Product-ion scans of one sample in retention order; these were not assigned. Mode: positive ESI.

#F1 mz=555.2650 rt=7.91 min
330.162;142 | 329.158;549 | 312.151;172 | 311.147;891
293.141;83 | 227.126;215 | 209.117;147 | 168.110;97
167.107;844 | 150.097;111 | 149.096;999 | 139.114;62
127.038;48 | 121.102;59 | 81.069;153

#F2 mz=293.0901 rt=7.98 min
171.087;51 | 163.037;207 | 148.050;69 | 147.044;999
119.086;55 | 119.050;265 | 107.053;53 | 95.094;59
91.059;57 | 71.046;62

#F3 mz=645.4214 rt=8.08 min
423.096;48 | 324.225;277 | 323.221;999 | 306.209;84
305.208;304 | 288.201;82 | 287.199;328 | 269.189;80
195.177;149 | 177.123;73 | 177.090;144 | 163.079;40
137.061;118 | 85.065;86

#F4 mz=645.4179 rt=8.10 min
324.225;202 | 323.223;999 | 307.211;47 | 306.209;64
305.212;350 | 288.203;89 | 287.201;190 | 269.192;89
195.174;258 | 189.123;45 | 178.105;40 | 177.158;89
177.092;212 | 163.080;69 | 161.105;44 | 137.057;115

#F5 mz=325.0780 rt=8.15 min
269.205;49 | 227.172;57 | 215.178;52 | 203.116;56
200.118;45 | 178.055;161 | 177.094;78 | 177.052;180
167.119;56 | 164.048;70 | 163.038;999 | 161.068;53
145.032;228 | 137.064;71 | 135.044;79 | 134.115;41
124.053;42 | 123.042;51 | 122.105;51 | 117.034;89
107.084;55 | 102.026;41 | 99.046;46 | 97.035;48
95.084;146 | 91.056;54 | 85.064;109 | 83.083;66
81.070;68 | 79.056;41 | 69.071;46 | 69.033;51

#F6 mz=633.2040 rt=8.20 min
482.335;53 | 347.077;164 | 330.171;51 | 329.159;162
312.152;89 | 311.150;699 | 308.001;54 | 306.123;53
306.062;70 | 305.073;145 | 294.150;51 | 293.205;67
293.136;172 | 186.138;70 | 167.108;560 | 165.088;67
163.048;75 | 150.103;117 | 149.096;999 | 145.046;71
127.038;76 | 93.066;55 | 81.068;102

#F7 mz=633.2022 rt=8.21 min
347.086;97 | 329.161;176 | 312.216;46 | 312.150;75
311.152;665 | 305.070;63 | 294.136;48 | 293.137;137
168.108;62 | 167.109;290 | 163.081;44 | 163.040;61
150.100;110 | 149.097;999 | 127.038;74 | 121.099;70

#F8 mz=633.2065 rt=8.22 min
413.081;41 | 347.096;44 | 329.160;140 | 312.158;129
311.148;336 | 306.060;91 | 305.063;147 | 294.136;55
293.147;102 | 287.231;50 | 168.111;68 | 167.106;413
150.100;124 | 149.096;999 | 93.068;46 | 81.071;48

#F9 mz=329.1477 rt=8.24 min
317.065;43 | 316.070;54 | 311.190;46 | 293.132;67
259.154;54 | 252.120;63 | 167.104;175 | 150.100;197
149.096;999 | 145.050;83 | 141.095;54 | 139.110;78
127.040;112 | 125.059;44 | 121.102;353 | 111.043;80
109.028;66 | 107.045;49 | 99.043;49 | 97.030;96
93.069;310 | 93.031;154 | 87.040;51 | 85.027;219
82.072;66 | 81.071;189 | 79.054;91 | 69.032;149

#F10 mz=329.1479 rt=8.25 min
293.143;59 | 237.088;51 | 167.108;154 | 150.099;119
149.096;999 | 127.036;83 | 121.102;218 | 111.043;93
109.029;101 | 99.049;50 | 97.029;188 | 94.072;53
93.070;213 | 93.033;73 | 91.054;41 | 85.031;93
81.069;250 | 81.032;84 | 79.053;73 | 69.034;77

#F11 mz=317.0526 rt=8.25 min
303.046;129 | 302.044;999 | 301.233;65 | 283.165;53
274.041;61 | 271.208;54 | 269.144;52 | 251.169;60
233.131;53 | 217.044;61 | 215.144;67 | 205.102;81
197.132;102 | 195.120;67 | 195.078;79 | 189.088;63
169.101;51 | 161.132;52 | 161.058;47 | 145.102;77
129.069;82 | 109.076;49 | 105.068;50

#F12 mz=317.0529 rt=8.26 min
304.050;63 | 303.097;98 | 303.045;179 | 302.041;999
281.166;48 | 274.055;75 | 189.088;52 | 145.101;98

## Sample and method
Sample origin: Eremophila georgei
Acquired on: micrOTOF-Q II
Preparation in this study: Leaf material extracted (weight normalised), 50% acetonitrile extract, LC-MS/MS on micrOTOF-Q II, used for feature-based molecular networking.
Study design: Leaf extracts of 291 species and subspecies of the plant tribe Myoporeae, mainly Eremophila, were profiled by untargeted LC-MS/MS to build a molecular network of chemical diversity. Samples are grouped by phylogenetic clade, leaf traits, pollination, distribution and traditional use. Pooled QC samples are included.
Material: leaf extract
Phylogenetic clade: h12
Setting: eremean
Project: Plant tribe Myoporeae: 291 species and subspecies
